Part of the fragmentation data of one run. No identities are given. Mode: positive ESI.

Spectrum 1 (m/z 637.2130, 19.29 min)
523.2321 ... 11.4
524.1661 ... 4.4
564.2070 ... 8.8
565.1680 ... 24.4
577.2241 ... 36.8
578.2270 ... 38.4
579.2751 ... 10.0
582.2961 ... 20.0
583.2170 ... 100.0
584.1610 ... 32.1
595.3511 ... 30.6
596.2730 ... 36.9
597.2651 ... 6.8
609.1320 ... 13.2
610.1650 ... 7.8
618.1871 ... 4.4
619.2670 ... 12.8
620.2650 ... 5.4

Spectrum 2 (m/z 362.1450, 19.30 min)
263.0070 ... 5.5
291.0991 ... 100.0
292.0440 ... 18.8
309.0410 ... 11.4
309.9800 ... 4.3
344.1311 ... 7.2

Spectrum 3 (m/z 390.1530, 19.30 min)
247.0991 ... 100.0
248.0641 ... 28.2
275.1091 ... 5.1
288.0221 ... 5.1
290.1570 ... 5.0
291.0771 ... 10.3
293.2041 ... 5.5
319.1480 ... 6.4
344.1741 ... 12.3
345.2621 ... 7.1
346.1201 ... 7.3
353.2870 ... 6.1
362.1811 ... 10.5
371.3011 ... 21.6
372.2150 ... 12.0
373.0981 ... 21.8

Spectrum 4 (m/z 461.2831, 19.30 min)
165.0581 ... 29.6
183.1211 ... 20.7
192.1361 ... 7.9
275.1731 ... 11.2
277.2321 ... 97.0
278.2220 ... 10.8
293.2130 ... 100.0
294.1141 ... 13.7
307.2031 ... 30.1
346.2610 ... 12.8
348.2341 ... 5.2
415.3051 ... 40.2
416.2320 ... 8.1
433.2681 ... 63.3
434.2581 ... 12.3
442.3111 ... 6.8
443.2961 ... 60.9
444.2240 ... 10.6

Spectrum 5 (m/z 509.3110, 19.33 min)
455.3350 ... 18.1
473.3040 ... 71.3
490.6711 ... 8.0
491.3450 ... 100.0

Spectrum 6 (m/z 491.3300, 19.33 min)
437.3201 ... 15.4
455.3771 ... 42.8
473.3520 ... 100.0

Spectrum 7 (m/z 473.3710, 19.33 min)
387.2440 ... 11.2
419.3490 ... 6.1
437.3311 ... 33.8
438.3051 ... 5.7
455.3330 ... 100.0
456.3330 ... 24.0

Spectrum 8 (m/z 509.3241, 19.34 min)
437.3441 ... 7.0
455.3420 ... 22.0
473.3441 ... 68.2
491.3021 ... 100.0
492.3881 ... 4.2

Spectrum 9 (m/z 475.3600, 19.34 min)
371.3141 ... 4.5
421.3451 ... 9.9
438.2890 ... 4.8
439.3201 ... 42.9
440.2921 ... 14.2
456.3021 ... 17.3
457.3130 ... 100.0
458.2910 ... 15.4

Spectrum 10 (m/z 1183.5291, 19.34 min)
488.2731 ... 7.3
601.1951 ... 13.0
769.2200 ... 26.7
882.4031 ... 28.0
884.4620 ... 9.0
900.2101 ... 11.1
995.4800 ... 19.8
1013.3700 ... 12.3
1052.4080 ... 18.5
1053.4160 ... 11.5
1054.5651 ... 6.8
1069.4520 ... 6.1
1070.4200 ... 13.6
1071.4580 ... 6.7
1155.5000 ... 26.3
1156.6021 ... 9.8
1165.4990 ... 100.0
1166.4840 ... 33.4

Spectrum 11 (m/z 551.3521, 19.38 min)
445.1830 ... 6.2
446.2251 ... 6.9
478.3541 ... 4.0
493.2480 ... 10.9
516.2031 ... 4.1
533.3401 ... 94.6
534.3590 ... 100.0

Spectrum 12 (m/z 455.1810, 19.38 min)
157.0740 ... 7.7
198.1041 ... 10.1
241.1000 ... 16.0
242.1091 ... 18.4
253.1611 ... 8.3
254.1341 ... 100.0
255.0671 ... 11.4
322.1911 ... 10.1
369.0760 ... 27.5
381.1371 ... 17.4
387.0871 ... 76.4
388.0540 ... 18.3
399.1071 ... 50.2
400.1471 ... 18.8
427.2261 ... 27.3
428.1570 ... 12.1
437.1770 ... 87.9
438.1060 ... 32.1

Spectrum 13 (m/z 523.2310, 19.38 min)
309.1520 ... 15.1
310.1010 ... 8.8
322.1581 ... 45.5
323.1831 ... 14.4
453.1600 ... 8.5
454.1871 ... 16.6
455.2081 ... 76.5
456.2570 ... 17.7
464.2650 ... 9.1
465.2861 ... 14.5
467.1790 ... 100.0
468.2261 ... 18.7
469.3011 ... 12.5
487.3151 ... 21.9
495.3040 ... 18.4
504.2981 ... 10.2
505.2531 ... 73.9
506.0551 ... 14.7

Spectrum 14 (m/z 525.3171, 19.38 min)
281.2370 ... 18.9
453.3140 ... 5.8
471.3351 ... 16.4
489.3430 ... 59.8
506.6771 ... 8.1
507.3611 ... 100.0
508.3081 ... 7.4

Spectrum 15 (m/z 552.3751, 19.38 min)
349.0070 ... 4.6
350.2220 ... 6.0
446.5451 ... 6.8
493.2170 ... 4.1
533.4051 ... 46.1
534.3500 ... 100.0
535.3990 ... 22.8

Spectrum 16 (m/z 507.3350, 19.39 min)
155.1701 ... 4.9
263.1551 ... 6.3
281.2001 ... 23.1
347.2451 ... 4.6
453.2671 ... 10.5
471.3241 ... 47.7
488.5651 ... 6.6
489.3401 ... 100.0
490.3781 ... 9.7

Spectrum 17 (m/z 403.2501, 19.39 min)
253.1160 ... 14.1
277.1750 ... 19.1
291.1861 ... 23.3
293.2020 ... 15.6
319.2141 ... 21.2
321.2820 ... 23.1
333.2900 ... 19.4
347.2191 ... 52.9
356.1631 ... 43.4
357.1390 ... 21.4
360.2971 ... 19.3
361.3121 ... 30.8
367.2591 ... 19.0
375.1901 ... 35.7
376.1171 ... 13.1
384.2941 ... 26.9
385.2940 ... 100.0
386.1891 ... 28.1

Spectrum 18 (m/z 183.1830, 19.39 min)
69.9941 ... 5.9
127.0921 ... 12.9
138.1421 ... 89.6
139.1251 ... 8.1
155.1330 ... 100.0
156.1211 ... 8.6

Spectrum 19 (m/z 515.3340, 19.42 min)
194.2140 ... 13.0
261.0831 ... 6.1
262.8790 ... 5.6
315.1271 ... 6.3
331.1660 ... 8.0
343.1411 ... 9.1
344.2600 ... 25.5
349.3411 ... 15.1
361.2111 ... 27.0
370.2350 ... 7.1
423.2600 ... 4.8
453.1510 ... 6.0
456.1460 ... 5.0
479.3990 ... 11.1
488.4131 ... 25.4
497.2971 ... 100.0
498.3031 ... 52.8
499.0980 ... 10.9

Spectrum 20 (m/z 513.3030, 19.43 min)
370.2210 ... 5.3
439.2970 ... 4.9
441.3011 ... 37.9
457.3711 ... 5.5
459.3720 ... 48.7
460.1131 ... 5.5
475.3340 ... 6.3
477.3181 ... 95.8
495.3560 ... 100.0
496.2881 ... 12.9
497.4270 ... 4.8

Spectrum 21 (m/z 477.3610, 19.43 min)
418.4021 ... 4.5
423.3831 ... 17.1
441.3370 ... 41.7
459.2641 ... 100.0
460.1790 ... 13.5
463.1380 ... 4.1

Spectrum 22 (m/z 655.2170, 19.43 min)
523.1570 ... 4.0
582.1440 ... 9.5
583.2010 ... 7.8
595.2021 ... 12.7
596.2150 ... 73.8
597.3030 ... 45.0
637.2191 ... 20.2
638.2421 ... 15.0
655.2141 ... 100.0

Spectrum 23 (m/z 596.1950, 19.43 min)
523.2130 ... 66.8
524.2170 ... 28.9
536.2421 ... 14.4
537.2160 ... 100.0
538.2170 ... 42.7
551.1960 ... 19.0
552.2590 ... 10.8
581.1511 ... 17.0
582.2020 ... 8.3

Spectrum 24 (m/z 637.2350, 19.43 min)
523.1350 ... 6.1
536.2101 ... 6.3
564.1661 ... 11.0
565.2281 ... 20.9
577.1850 ... 27.9
578.1631 ... 34.6
579.1551 ... 5.9
582.1850 ... 21.7
583.2120 ... 100.0
584.1990 ... 36.3
595.1591 ... 32.6
596.1691 ... 31.7
609.2151 ... 13.5
610.2590 ... 4.3
619.1760 ... 11.7

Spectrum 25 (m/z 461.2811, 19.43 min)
165.0281 ... 8.6
181.0561 ... 8.0
183.0941 ... 84.3
251.1831 ... 6.3
262.1920 ... 5.0
263.3000 ... 5.5
277.2440 ... 20.8
279.1570 ... 21.2
293.1561 ... 16.9
307.2321 ... 25.6
346.2350 ... 22.9
415.2431 ... 22.8
416.2751 ... 6.4
433.3170 ... 100.0
434.2241 ... 17.2
442.2331 ... 11.0
443.2260 ... 26.2
444.2690 ... 4.5

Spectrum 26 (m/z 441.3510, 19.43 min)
163.0520 ... 4.6
173.9890 ... 5.4
202.1651 ... 16.0
208.9411 ... 4.3
270.1801 ... 4.4
299.2541 ... 5.4
301.1540 ... 8.3
326.2371 ... 6.6
336.2251 ... 4.4
354.3231 ... 6.4
355.2951 ... 14.4
398.0600 ... 7.0
405.3781 ... 17.9
421.2521 ... 7.6
423.2390 ... 100.0
424.3040 ... 15.5

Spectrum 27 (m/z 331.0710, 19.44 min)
287.0861 ... 100.0
287.9701 ... 36.2
302.0630 ... 10.1
325.1710 ... 4.3

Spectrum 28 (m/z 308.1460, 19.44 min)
237.0471 ... 100.0
238.0271 ... 19.0
255.1031 ... 12.0
290.1010 ... 9.5

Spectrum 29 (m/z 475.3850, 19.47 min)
371.2281 ... 6.6
421.3670 ... 11.6
439.3600 ... 46.5
440.3670 ... 8.4
457.3270 ... 100.0
458.2951 ... 12.1

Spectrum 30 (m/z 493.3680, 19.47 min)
421.3441 ... 6.6
439.3351 ... 17.8
457.3430 ... 46.7
474.5271 ... 8.0
475.3460 ... 100.0

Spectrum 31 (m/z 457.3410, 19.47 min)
249.1541 ... 4.9
287.2461 ... 5.7
353.2440 ... 8.8
359.1861 ... 5.0
371.2480 ... 23.1
372.2071 ... 5.9
403.3981 ... 4.1
421.3661 ... 28.8
439.3560 ... 100.0
440.3460 ... 19.8

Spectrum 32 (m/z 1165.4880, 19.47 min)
452.2071 ... 14.8
488.2671 ... 29.3
537.3431 ... 9.4
565.2421 ... 55.7
573.2980 ... 20.9
601.2961 ... 100.0
602.3101 ... 18.2
714.3391 ... 9.4
735.3320 ... 20.9
854.3560 ... 14.9
855.3030 ... 8.8
882.3651 ... 46.2
883.4761 ... 16.9
995.4681 ... 52.8
996.4081 ... 22.5
1051.7841 ... 9.3
1052.4510 ... 90.8
1053.4381 ... 32.2

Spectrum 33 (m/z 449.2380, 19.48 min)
143.1561 ... 4.3
171.0251 ... 28.0
279.1391 ... 81.8
280.1271 ... 12.6
290.1850 ... 6.4
318.1230 ... 100.0
319.0821 ... 16.3
336.1610 ... 18.7
346.1171 ... 4.1
403.1771 ... 22.2
431.1931 ... 21.7
432.1371 ... 7.6

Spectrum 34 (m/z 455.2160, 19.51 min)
157.0180 ... 6.5
198.1840 ... 6.5
214.0700 ... 9.9
241.0680 ... 23.8
242.0151 ... 17.8
254.1071 ... 67.0
254.9521 ... 8.2
369.1011 ... 28.7
370.1601 ... 7.2
381.1381 ... 11.8
387.1320 ... 89.1
388.1420 ... 22.2
399.0621 ... 50.3
400.1011 ... 12.4
427.1461 ... 22.0
428.1711 ... 8.8
437.1731 ... 100.0
438.1091 ... 27.8

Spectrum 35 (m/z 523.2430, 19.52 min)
253.0700 ... 10.7
266.0310 ... 11.6
309.1841 ... 12.4
310.1130 ... 11.8
322.2061 ... 44.4
323.2710 ... 9.9
437.2301 ... 10.4
455.1931 ... 74.3
456.2350 ... 21.1
467.1221 ... 100.0
468.1760 ... 30.2
479.1131 ... 11.8
481.0991 ... 10.9
487.3730 ... 15.8
495.3181 ... 16.0
504.2231 ... 12.1
505.2551 ... 63.5
506.2661 ... 21.3

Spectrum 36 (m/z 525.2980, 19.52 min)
281.1960 ... 7.2
365.2421 ... 5.3
456.1651 ... 4.7
468.2430 ... 8.2
471.3071 ... 18.4
489.2991 ... 69.9
506.2801 ... 6.8
507.3221 ... 100.0
508.3091 ... 4.6

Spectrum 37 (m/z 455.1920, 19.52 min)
214.0731 ... 12.8
241.1371 ... 25.4
242.0621 ... 25.0
254.0291 ... 100.0
254.9451 ... 24.9
369.1071 ... 38.5
370.0961 ... 27.6
381.2191 ... 13.0
382.1451 ... 11.4
387.1381 ... 83.1
388.1391 ... 31.3
399.1331 ... 49.4
400.0601 ... 14.8
413.1021 ... 9.8
427.2111 ... 34.9
428.2171 ... 10.5
437.1371 ... 96.1
438.2070 ... 49.9

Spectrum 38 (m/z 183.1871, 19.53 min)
70.0781 ... 6.1
127.0870 ... 11.6
138.1541 ... 88.4
139.1381 ... 8.2
155.1271 ... 100.0
156.1431 ... 7.6

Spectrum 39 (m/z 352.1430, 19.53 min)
306.1370 ... 53.4
307.0660 ... 9.2
324.1490 ... 100.0
325.0900 ... 18.1

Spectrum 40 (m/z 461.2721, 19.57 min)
183.0631 ... 100.0
184.0791 ... 11.2
277.2570 ... 4.9
293.1581 ... 43.0
294.1421 ... 11.4
321.2220 ... 10.0
346.2991 ... 4.7
415.2721 ... 9.9
416.3201 ... 5.1
417.3121 ... 4.5
433.2680 ... 91.7
434.2470 ... 22.4
442.3130 ... 12.8
443.2211 ... 16.2
444.2601 ... 7.0

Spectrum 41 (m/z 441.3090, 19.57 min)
149.1150 ... 6.8
270.1840 ... 5.0
271.2770 ... 7.3
283.2771 ... 8.2
321.9030 ... 4.8
325.3021 ... 5.8
336.0670 ... 6.8
337.2621 ... 6.8
343.0900 ... 9.1
354.2731 ... 11.6
355.1991 ... 18.5
369.1861 ... 5.5
397.1880 ... 7.0
405.2950 ... 13.0
413.7941 ... 6.0
421.1830 ... 5.3
423.2740 ... 100.0
424.3831 ... 16.3

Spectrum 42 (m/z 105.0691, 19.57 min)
77.0201 ... 100.0
78.0370 ... 4.5

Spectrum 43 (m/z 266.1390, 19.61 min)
167.0931 ... 22.4
185.0801 ... 4.2
195.0511 ... 50.8
196.0130 ... 5.4
213.0611 ... 8.4
248.0801 ... 100.0
249.0560 ... 29.2

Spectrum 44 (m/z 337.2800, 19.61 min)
209.0911 ... 25.7
227.1211 ... 15.8
319.2341 ... 100.0
320.2000 ... 12.9

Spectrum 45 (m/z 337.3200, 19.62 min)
187.1171 ... 6.4
209.1361 ... 16.5
223.2000 ... 4.7
225.1761 ... 4.4
227.1201 ... 12.7
239.2260 ... 4.9
293.2681 ... 4.4
295.1931 ... 4.1
309.2350 ... 8.4
319.2430 ... 100.0
320.2191 ... 15.5

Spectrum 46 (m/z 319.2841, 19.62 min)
171.1221 ... 4.5
197.1211 ... 6.9
209.1841 ... 100.0
210.2031 ... 15.9
211.1310 ... 9.6
223.1280 ... 25.5
225.2341 ... 10.9
235.0920 ... 8.7
237.1611 ... 23.9
249.2511 ... 16.5
250.1860 ... 4.7
251.1591 ... 8.7
263.1721 ... 34.0
264.1741 ... 9.5
277.1811 ... 16.3
278.2501 ... 4.4
291.1880 ... 9.3
304.2521 ... 6.7

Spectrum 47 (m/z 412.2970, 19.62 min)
213.0951 ... 4.4
227.1630 ... 4.9
295.2130 ... 4.4
319.2460 ... 26.7
320.2120 ... 4.6
337.2281 ... 100.0
338.1721 ... 18.9
394.2401 ... 6.1

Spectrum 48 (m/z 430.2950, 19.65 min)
337.2560 ... 11.8
412.2420 ... 100.0
413.2401 ... 11.7

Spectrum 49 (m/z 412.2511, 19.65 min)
213.1480 ... 4.8
227.1841 ... 4.0
241.1720 ... 5.5
295.1811 ... 4.4
319.2671 ... 24.2
320.2030 ... 4.6
337.2491 ... 100.0
338.2251 ... 14.8
394.2961 ... 4.4

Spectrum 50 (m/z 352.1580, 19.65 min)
306.1190 ... 57.2
307.1230 ... 14.0
324.1610 ... 100.0
325.0990 ... 23.9

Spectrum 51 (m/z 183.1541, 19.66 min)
70.0430 ... 5.0
127.1481 ... 12.5
138.1151 ... 96.0
139.1680 ... 5.1
155.0971 ... 100.0
156.0991 ... 8.2

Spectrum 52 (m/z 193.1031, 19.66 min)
70.0671 ... 15.9
71.0520 ... 5.1
105.0481 ... 26.3
107.0911 ... 15.3
119.0070 ... 8.1
133.1580 ... 12.4
135.1681 ... 6.5
138.0840 ... 4.6
147.1280 ... 4.6
150.0911 ... 5.3
151.0961 ... 9.7
152.1171 ... 6.7
164.0991 ... 6.2
165.1170 ... 14.2
166.0581 ... 12.2
175.1640 ... 100.0

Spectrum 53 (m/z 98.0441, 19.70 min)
54.9841 ... 23.2
55.9591 ... 6.4
69.0391 ... 16.0
71.0391 ... 100.0

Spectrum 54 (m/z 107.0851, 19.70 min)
79.0451 ... 100.0
91.1031 ... 42.4

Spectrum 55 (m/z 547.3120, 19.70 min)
277.0880 ... 8.1
278.0451 ... 5.0
339.3451 ... 8.0
363.1261 ... 5.3
375.2480 ... 66.8
376.1941 ... 39.7
389.2400 ... 5.4
393.3321 ... 7.6
435.2891 ... 13.4
502.1831 ... 6.4
503.5021 ... 15.8
510.0850 ... 4.3
511.2331 ... 5.0
512.2520 ... 11.3
518.2020 ... 5.9
528.3101 ... 14.3
529.3181 ... 100.0
530.2710 ... 42.4

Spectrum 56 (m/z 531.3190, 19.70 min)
277.0080 ... 4.7
289.1320 ... 13.8
311.0210 ... 5.1
347.1341 ... 4.1
359.1920 ... 6.3
387.1660 ... 6.1
443.2530 ... 6.2
444.3930 ... 4.1
462.0250 ... 5.5
511.2480 ... 10.4
512.2870 ... 17.4
513.3141 ... 100.0
514.2970 ... 13.9
515.3590 ... 5.0
529.2290 ... 4.7

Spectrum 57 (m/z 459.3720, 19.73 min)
355.2431 ... 10.7
423.3631 ... 44.3
424.3591 ... 6.1
441.3761 ... 100.0
442.3500 ... 13.4

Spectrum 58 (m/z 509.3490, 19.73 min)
437.3900 ... 7.1
455.2910 ... 34.0
472.6811 ... 6.3
473.3640 ... 85.4
490.4541 ... 7.7
491.2971 ... 100.0

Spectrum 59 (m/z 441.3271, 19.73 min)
187.0651 ... 4.0
215.1830 ... 4.5
283.2780 ... 4.6
301.2780 ... 5.6
343.2851 ... 5.2
355.3000 ... 18.2
405.3761 ... 9.2
423.3360 ... 100.0
424.3251 ... 12.2

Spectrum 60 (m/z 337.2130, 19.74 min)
187.0650 ... 6.1
209.1420 ... 18.3
223.0951 ... 5.3
227.1680 ... 10.5
309.2701 ... 7.2
319.2521 ... 100.0
320.1301 ... 6.2

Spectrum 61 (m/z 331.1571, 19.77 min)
175.0461 ... 100.0
176.0060 ... 5.3
181.0311 ... 5.0
227.0691 ... 11.0
231.0931 ... 25.4
275.0291 ... 68.1
275.9370 ... 8.3

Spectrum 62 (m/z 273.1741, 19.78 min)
145.0761 ... 10.3
159.1191 ... 9.0
171.1101 ... 9.9
173.0740 ... 11.6
175.1681 ... 10.4
185.1361 ... 7.3
187.1571 ... 32.5
189.1381 ... 11.2
199.1031 ... 15.5
201.1431 ... 16.9
213.0991 ... 14.0
215.2080 ... 10.1
216.1341 ... 8.7
217.1471 ... 8.4
229.1981 ... 10.2
245.2031 ... 28.4
255.1801 ... 100.0
256.0160 ... 8.9

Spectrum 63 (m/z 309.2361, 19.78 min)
187.1531 ... 7.7
223.1531 ... 5.6
235.1680 ... 4.7
249.2211 ... 4.8
253.1151 ... 19.5
255.2051 ... 4.3
273.2191 ... 19.3
277.1571 ... 100.0
278.1261 ... 10.8
281.1230 ... 16.7
290.2641 ... 4.1
291.2010 ... 43.7

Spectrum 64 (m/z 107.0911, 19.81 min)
79.0431 ... 100.0
91.1171 ... 47.8

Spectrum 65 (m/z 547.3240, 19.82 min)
277.1391 ... 12.7
322.1601 ... 8.2
353.2050 ... 4.7
365.2211 ... 7.0
375.2301 ... 24.5
376.2951 ... 9.2
377.2180 ... 5.7
431.1711 ... 6.9
435.2470 ... 31.8
485.3300 ... 6.7
489.1951 ... 5.4
501.8541 ... 15.9
504.4651 ... 7.5
511.3040 ... 7.7
518.4371 ... 9.5
528.2800 ... 21.3
529.3271 ... 100.0
530.3281 ... 62.4

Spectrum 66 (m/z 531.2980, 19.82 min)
194.0421 ... 8.2
273.2070 ... 5.8
289.1471 ... 28.9
289.9710 ... 7.7
347.2301 ... 10.1
351.0730 ... 4.9
359.1340 ... 7.2
360.2680 ... 4.9
361.2560 ... 6.2
484.2520 ... 5.5
494.1441 ... 5.4
495.4711 ... 5.8
502.0520 ... 4.4
511.2251 ... 8.1
512.4460 ... 9.1
513.3141 ... 100.0
514.3691 ... 21.8
515.0720 ... 4.4

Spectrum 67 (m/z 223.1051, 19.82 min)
76.9750 ... 15.2
91.8960 ... 4.8
101.9320 ... 6.6
119.0450 ... 8.4
120.9871 ... 66.4
122.0130 ... 4.4
127.9860 ... 4.4
151.9620 ... 8.6
167.0941 ... 54.0
167.9900 ... 9.3
177.0380 ... 7.4
178.0971 ... 100.0
179.0751 ... 40.3
180.0911 ... 12.5
192.8931 ... 13.3
194.1441 ... 97.0
194.9851 ... 24.7
196.0281 ... 5.7

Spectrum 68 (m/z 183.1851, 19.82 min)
70.0340 ... 5.1
127.1691 ... 13.6
138.1451 ... 82.7
139.1540 ... 6.3
155.1551 ... 100.0
156.0950 ... 11.7

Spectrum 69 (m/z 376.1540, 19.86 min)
263.0961 ... 4.5
291.0970 ... 100.0
292.1050 ... 20.0
309.0960 ... 12.7

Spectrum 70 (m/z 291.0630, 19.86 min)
263.0930 ... 100.0
263.9451 ... 10.1
281.1210 ... 26.8

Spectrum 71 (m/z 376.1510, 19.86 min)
263.0930 ... 8.0
291.0540 ... 100.0
292.0300 ... 30.1
309.0391 ... 14.1

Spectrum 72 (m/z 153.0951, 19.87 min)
107.1011 ... 16.6
109.1011 ... 100.0
111.1171 ... 5.3
125.1321 ... 31.3

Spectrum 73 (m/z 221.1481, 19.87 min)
105.0811 ... 16.8
119.1180 ... 30.5
121.1481 ... 23.9
123.0821 ... 27.8
133.0541 ... 42.0
135.0981 ... 28.7
137.1221 ... 17.3
145.0971 ... 15.1
147.0631 ... 24.5
151.1400 ... 16.3
159.2061 ... 24.8
161.1101 ... 100.0
163.1111 ... 25.1
175.1681 ... 54.4
177.1501 ... 51.4
179.1081 ... 97.8
193.1991 ... 69.5
203.1421 ... 98.6

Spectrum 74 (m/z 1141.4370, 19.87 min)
599.1431 ... 7.3
693.1900 ... 8.5
711.4380 ... 15.1
769.2350 ... 15.2
806.3661 ... 12.3
882.3090 ... 13.0
900.4111 ... 8.8
971.4031 ... 7.9
995.4221 ... 13.5
1028.3361 ... 8.2
1029.3661 ... 8.3
1096.5421 ... 9.0
1105.4381 ... 8.4
1113.3761 ... 33.9
1114.4130 ... 18.3
1123.5140 ... 100.0
1124.4761 ... 50.2
1125.2430 ... 7.7

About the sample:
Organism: Trichophyton erinacei
MS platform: Orbitrap Fusion
Run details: extract: HP-20 resin, acetone eluate; strain: IMI 101051; material: culture broth extract; medium: Sabouraud dextrose broth
Project: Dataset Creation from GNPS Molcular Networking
